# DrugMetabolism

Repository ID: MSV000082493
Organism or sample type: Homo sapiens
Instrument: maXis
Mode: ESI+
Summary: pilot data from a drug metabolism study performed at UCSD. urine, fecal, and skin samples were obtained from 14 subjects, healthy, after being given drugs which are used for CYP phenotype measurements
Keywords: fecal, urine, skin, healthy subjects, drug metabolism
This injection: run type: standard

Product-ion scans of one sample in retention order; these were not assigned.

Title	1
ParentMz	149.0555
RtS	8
mass  intensity
99.0002  3
105.0297  21
106.0302  2
130.9682  2
149.0580  100

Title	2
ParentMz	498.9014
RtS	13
mass  intensity
90.9735  19
158.9615  29
226.9513  100
294.9422  7
300.8851  8
322.8690  14
362.9312  5
368.8780  6
387.3590  5
390.8488  18
391.8539  10
420.8164  5
430.9137  7
436.8663  6

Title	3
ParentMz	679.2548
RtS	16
mass  intensity
205.0605  3
287.9892  4
337.1025  42
338.1088  19
339.1131  4
365.1364  100
366.1442  30
523.9980  4
561.5525  3
591.4507  4
622.0077  3
622.0441  7
622.7380  4

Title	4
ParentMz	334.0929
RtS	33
mass  intensity
105.0313  5
106.0328  5
149.0575  100
150.0613  37
209.0837  5
246.9734  5
261.0287  7
266.9177  4
289.7204  5
291.0675  4
334.0911  10

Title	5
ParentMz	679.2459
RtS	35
mass  intensity
294.0457  8
321.1812  7
337.1053  60
338.1026  23
339.1086  6
365.1358  100
366.1363  37
367.1477  9
547.5577  7
556.4600  7
585.0644  7
609.4938  9
623.0724  8
628.4102  7

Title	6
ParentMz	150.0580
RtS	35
mass  intensity
105.0337  100
118.9531  32

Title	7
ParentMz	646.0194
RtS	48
mass  intensity
149.0577  3
315.1205  3
337.1057  34
347.0821  3
358.0197  3
491.4146  3
498.8624  4
644.0060  100
646.0140  7

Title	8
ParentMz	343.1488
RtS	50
mass  intensity
105.0223  11
129.9669  6
163.0740  100
164.0769  21
233.0777  5
254.9376  4
260.8828  4
262.0708  5
268.9129  4
278.9771  4
279.0568  6
283.1106  6
305.2144  5
309.0789  5

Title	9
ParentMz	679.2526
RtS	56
mass  intensity
295.1064  5
337.1012  64
338.1012  6
339.1175  7
365.1332  100
366.1365  25
366.1950  4
393.0108  7
467.9578  8
513.8377  4
523.2814  7
523.4629  6
548.9677  6
557.8730  6

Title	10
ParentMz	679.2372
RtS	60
mass  intensity
318.9145  4
337.1018  59
338.1030  8
339.1219  6
365.0742  5
365.1379  100
366.1029  4
366.1382  31
367.1364  8
405.0563  4
488.0695  6
488.9705  4
526.2990  5
582.5297  4

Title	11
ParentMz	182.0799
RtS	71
mass  intensity
97.9639  7
100.9396  7
105.9304  7
113.9580  15
130.9641  9
136.9307  8
139.9538  8
141.9569  29
149.0611  10
154.0871  39
159.9682  54
164.0728  7
177.9767  6
182.0810  100

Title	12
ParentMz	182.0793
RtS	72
mass  intensity
84.9570  10
90.9454  10
112.9516  10
113.9584  14
121.0979  8
123.0455  8
130.9603  8
140.9590  13
141.9577  30
154.0851  11
157.9919  8
159.9679  76
177.9709  9
182.0832  100

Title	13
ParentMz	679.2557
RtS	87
mass  intensity
272.1326  5
337.1059  60
338.1133  12
365.1344  100
366.1366  36
390.9859  6
397.0950  8
466.4134  5
470.9197  7
564.8641  6
589.7658  6
597.8487  7
612.8254  6
622.0635  6

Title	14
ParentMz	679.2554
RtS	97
mass  intensity
149.0579  3
335.9908  4
337.1052  35
338.1156  6
339.1059  4
365.1373  100
366.1380  14
447.0150  4
529.4716  4
559.1094  3

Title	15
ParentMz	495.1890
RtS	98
mass  intensity
105.0287  10
181.0710  100
182.0746  14
187.1089  8
267.9991  14
313.0661  6
325.8096  8
331.0544  10
337.1090  18
338.1093  16
383.7690  7
401.2215  10
406.7821  8
407.0679  10

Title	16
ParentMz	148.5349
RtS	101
mass  intensity
84.9578  22
105.0284  100
131.9978  13

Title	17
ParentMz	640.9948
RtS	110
mass  intensity
315.0388  43
317.9158  57
334.0967  100
376.0014  55
420.8905  47
443.8587  51
467.8722  43
473.3680  49
488.9511  45
549.1249  47
552.8447  65
582.0105  82
622.0345  47
641.0024  100

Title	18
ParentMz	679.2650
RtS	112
mass  intensity
326.1352  9
337.1059  53
338.1050  10
365.1391  100
366.1385  39
434.0147  5
527.1648  7
543.3358  7
549.9078  5
581.2025  6
622.0419  7
627.5172  6
628.4880  6
666.9753  6

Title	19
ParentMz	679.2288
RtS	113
mass  intensity
83.0152  5
243.0968  9
337.1047  32
338.1073  17
365.0557  5
365.1352  100
366.1417  41
480.9915  7
494.9243  6
498.9149  6
528.7645  5
539.8498  5
547.2560  5
622.0425  8

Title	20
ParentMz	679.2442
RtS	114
mass  intensity
189.0095  5
303.0798  4
313.0746  6
323.1203  8
337.1038  65
338.1031  11
365.1336  100
366.1400  28
367.1484  7
418.9003  5
450.5134  8
512.0298  5
637.0682  7
656.9086  6

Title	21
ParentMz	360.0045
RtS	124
mass  intensity
163.0725  100
164.0701  11
189.0123  9
216.0547  6
231.0548  8
232.0737  7
233.0818  9
239.0847  7
268.8980  8
273.0276  6
305.0224  8
306.9543  8
309.9267  6
341.8569  9

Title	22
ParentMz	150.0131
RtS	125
mass  intensity
105.0303  100
131.0048  20
131.9986  19
150.0120  39

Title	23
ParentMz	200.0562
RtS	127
mass  intensity
131.9748  6
139.1126  9
146.9614  7
155.0331  5
158.9587  6
159.9686  7
160.9637  9
168.0300  6
176.9729  12
182.0189  7
182.0459  16
183.0524  18
183.1037  14
200.0553  100

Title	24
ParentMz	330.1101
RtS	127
mass  intensity
120.0431  5
138.0507  12
149.0586  100
150.0622  13
184.0656  11
185.0607  10
241.0789  6
257.0698  7
268.1091  19
269.1040  6
304.1816  8
307.8871  10
312.0700  5
330.1100  9

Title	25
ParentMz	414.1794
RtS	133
mass  intensity
195.0607  5
196.0655  7
205.0665  5
217.0699  28
220.0871  100
234.0892  5
235.0925  27
236.9077  5
238.0984  33
244.0952  41
322.1171  5
323.1253  30
324.1310  11
325.1350  23

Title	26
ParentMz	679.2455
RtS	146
mass  intensity
337.1034  80
338.1080  34
365.1368  100
366.1420  41
440.8904  5
460.3508  6
475.2090  5
477.9968  5
535.9833  6
553.5296  6
554.9529  5
574.0202  6
585.7594  5
595.9481  6

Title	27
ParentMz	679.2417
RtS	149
mass  intensity
180.0628  5
337.0175  4
337.1048  85
338.1003  4
361.2464  4
365.1369  100
366.1394  34
367.1402  9
477.8413  4
488.9375  4
497.0631  5
508.4538  5
530.2665  4
621.2784  4

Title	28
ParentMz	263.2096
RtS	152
mass  intensity
134.0650  3
157.0635  5
199.1154  7
200.1119  5
201.1295  7
202.1405  3
261.2045  100
263.2113  28

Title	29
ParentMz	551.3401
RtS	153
mass  intensity
176.0376  8
199.1094  6
258.1881  100
259.1871  24
261.1981  6
337.1046  7
338.1063  10
389.4720  6
424.0183  8
453.5131  12
467.2447  6
478.0257  8
488.0421  6
547.9764  6

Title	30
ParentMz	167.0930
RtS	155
mass  intensity
84.9551  10
120.9789  3
125.9823  7
136.0743  22
152.0384  3
152.0685  100
153.0722  8
163.0291  3
167.0929  47

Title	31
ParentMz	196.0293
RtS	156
mass  intensity
91.0492  26
133.0408  6
134.0312  8
139.0487  6
148.0600  8
163.0433  5
164.0777  8
172.9773  7
174.9687  6
179.0199  10
182.0446  6
183.9211  9
196.0299  100

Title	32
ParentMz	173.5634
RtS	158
mass  intensity
120.0782  4
121.0847  11
136.0745  25
137.0151  8
137.0790  7
152.0692  100
153.0751  14
165.0103  54
167.0480  5
167.0920  76
168.0643  5
168.0945  5
169.0689  3

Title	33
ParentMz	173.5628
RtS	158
mass  intensity
121.0867  9
131.9520  6
132.0616  6
136.0745  60
137.0126  7
152.0320  8
152.0695  88
153.0732  9
165.0109  56
166.0159  14
167.0077  10
167.0576  6
167.0912  100
168.0764  6

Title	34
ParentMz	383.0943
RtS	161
mass  intensity
130.9970  5
200.9714  4
228.9767  5
229.0707  4
229.0967  4
272.1303  13
287.1593  100
288.1607  14
304.9909  5
341.0270  6
353.4135  8
357.0855  6
376.9976  4
383.0964  6

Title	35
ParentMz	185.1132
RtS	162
mass  intensity
113.9600  11
126.9531  6
132.9632  6
145.1010  5
155.8949  9
157.0359  14
159.9557  8
160.9689  6
163.1147  19
164.1184  6
170.0488  10
179.0259  6
181.1243  7
185.1139  100

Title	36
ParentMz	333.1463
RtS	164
mass  intensity
120.0796  2
136.0719  2
149.0575  15
150.0903  11
151.0954  6
152.0888  12
166.0347  2
168.0984  3
182.0632  27
183.0671  2
299.1617  3
300.1659  10
331.1314  12
333.1467  100

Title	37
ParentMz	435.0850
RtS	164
mass  intensity
205.0375  6
298.1566  4
315.9101  4
331.1302  62
332.1310  4
333.1459  4
334.0913  3
353.1138  19
354.1185  4
355.0744  5
355.1296  100
356.1360  7
357.1280  7
435.0850  61

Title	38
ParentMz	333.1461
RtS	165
mass  intensity
105.0323  2
120.0767  2
149.0582  29
150.0641  2
150.0894  5
151.0939  3
152.0881  9
168.1044  2
182.0627  22
183.0680  3
300.1671  3
316.1088  1
331.1284  12
333.1460  100

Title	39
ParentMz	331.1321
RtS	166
mass  intensity
94.9398  4
121.0815  4
136.0843  5
149.0569  100
150.0586  7
166.1004  13
182.0607  14
184.0576  4
228.0641  5
243.0055  6
299.1566  7
300.1639  5
329.1665  5
331.1299  62

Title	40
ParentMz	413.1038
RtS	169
mass  intensity
182.0625  21
183.0636  3
191.0981  4
199.0289  4
244.0564  4
303.0797  4
311.1726  4
332.1436  5
333.1467  100
334.1474  15
335.1459  5
366.0162  4
384.0182  3
413.1003  17

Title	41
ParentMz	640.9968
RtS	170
mass  intensity
272.9221  32
279.0093  44
283.0457  34
334.0973  45
371.0890  37
443.1131  51
464.0483  32
465.1555  44
473.0095  48
477.5193  32
507.5505  45
551.0494  32
571.5086  49
602.0184  100

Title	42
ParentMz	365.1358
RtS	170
mass  intensity
120.0776  3
150.0897  12
152.0887  18
166.0840  4
167.0950  4
168.0992  9
182.0457  2
184.0954  5
198.0039  1
198.0385  6
214.0546  9
316.0432  2
337.2022  2
365.1365  100

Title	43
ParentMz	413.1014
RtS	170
mass  intensity
120.0806  5
150.0876  6
151.0944  5
152.0836  5
182.0609  21
183.0627  9
299.1571  5
300.1605  7
333.1466  100
334.0938  5
334.1519  12
335.1487  9
388.9831  4
413.1029  20

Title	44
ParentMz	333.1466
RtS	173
mass  intensity
120.0777  2
136.0730  1
149.0576  4
150.0897  9
151.0952  5
152.0883  10
168.1015  3
182.0621  26
183.0659  3
184.0582  2
299.1569  2
300.1664  9
301.1683  1
333.1463  100

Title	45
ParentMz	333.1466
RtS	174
mass  intensity
120.0764  1
136.0733  1
149.0589  4
150.0893  7
151.0964  3
152.0880  9
166.0311  1
168.1017  2
182.0624  25
183.0646  2
184.0567  1
299.1547  1
300.1657  5
333.1469  100

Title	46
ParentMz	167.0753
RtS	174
mass  intensity
84.9539  6
122.0931  6
136.0728  66
137.0757  8
140.0341  7
150.0892  14
151.0970  100
152.1005  12

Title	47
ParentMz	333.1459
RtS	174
mass  intensity
120.0778  3
149.0578  8
150.0596  2
150.0896  7
151.0963  5
152.0878  7
166.0304  2
168.0980  2
182.0625  24
183.0664  2
299.1606  2
300.1661  7
301.1712  1
333.1470  100

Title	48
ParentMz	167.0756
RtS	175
mass  intensity
84.9561  13
93.0305  3
108.0778  5
121.0877  5
122.0878  5
125.9840  8
136.0723  77
137.0771  11
140.0377  6
143.9935  4
150.0899  10
151.0977  100
152.1026  10
167.0736  4

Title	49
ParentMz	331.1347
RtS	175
mass  intensity
105.0301  8
120.0807  6
137.0620  9
149.0572  100
150.0625  8
150.0895  26
151.0964  10
168.0981  10
180.0511  8
182.0618  64
258.1320  10
283.1253  10
299.1523  7
300.1647  10

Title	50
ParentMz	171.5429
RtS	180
mass  intensity
130.0038  14
131.0374  14
132.0428  16
135.0473  24
145.0511  100
146.0616  24
148.0640  21
149.0470  22
163.0397  29
164.0290  21
165.0029  15

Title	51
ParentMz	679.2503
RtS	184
mass  intensity
334.0953  4
337.1039  77
338.1102  16
339.1213  4
365.1368  100
366.1377  36
367.0957  3
367.1308  3
441.8808  4
505.0038  4
522.8445  5
555.9637  4
575.1600  3
601.9238  4

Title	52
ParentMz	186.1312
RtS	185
mass  intensity
97.0626  9
116.9911  9
127.0883  26
144.9888  7
145.1025  17
147.0973  6
161.0961  7
162.9972  6
163.1145  100
163.9300  8
164.1150  10
181.1243  18
184.1120  8
186.1279  16

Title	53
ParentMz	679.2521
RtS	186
mass  intensity
169.0186  4
337.1068  50
338.1093  16
365.0940  6
365.1363  100
366.1387  23
367.1393  8
391.0954  4
394.9812  4
494.4865  4
513.8836  4
572.8858  4
593.0117  4
619.1555  4

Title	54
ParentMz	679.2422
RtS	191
mass  intensity
261.1065  4
286.1091  4
337.1064  57
338.1072  18
355.0627  4
365.1389  100
366.1409  41
367.1424  5
380.9756  4
526.0198  4
533.6545  7
571.4933  4
575.9886  4
595.9901  4

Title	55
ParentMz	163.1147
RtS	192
mass  intensity
85.0602  34
105.0317  85
127.0860  40
137.0607  40
138.0536  22
138.9784  23
139.9812  48
140.0636  49
146.0574  51
149.0635  32
151.0649  78
158.0627  30
163.1140  100

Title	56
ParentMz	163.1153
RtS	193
mass  intensity
105.0293  39
119.0461  37
128.0470  100
135.0807  36
139.0820  35
139.9828  32
145.0229  43
145.0983  44
149.0606  36
149.1846  30
150.0682  26
151.0649  50
160.0670  49
163.1120  99

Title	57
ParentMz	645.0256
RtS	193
mass  intensity
265.0203  59
334.0935  66
337.0901  61
339.1064  98
342.0901  100
374.9021  70
501.1342  75
502.1591  75
509.8762  59
518.9052  86
537.5450  77
567.9913  64
580.5554  70
586.0836  68

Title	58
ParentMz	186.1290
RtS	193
mass  intensity
75.0226  5
80.9961  5
117.0673  5
128.0966  7
128.9477  5
145.1000  16
146.1062  9
156.0752  7
163.1129  100
164.1156  9
165.1155  7
181.1213  27
182.1244  8
186.1316  30

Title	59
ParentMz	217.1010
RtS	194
mass  intensity
132.8866  53
135.0450  45
160.9879  45
178.9969  100
180.0056  43
181.1497  38
195.0480  85
197.0149  51
204.0550  57
213.9766  53
215.1363  34

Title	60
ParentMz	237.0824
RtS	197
mass  intensity
146.1008  4
152.0222  4
163.0734  11
165.0942  12
168.0770  5
179.1395  4
185.9302  5
193.0775  6
199.9870  4
206.0611  6
207.0738  32
208.0721  9
228.0757  46
237.0815  100
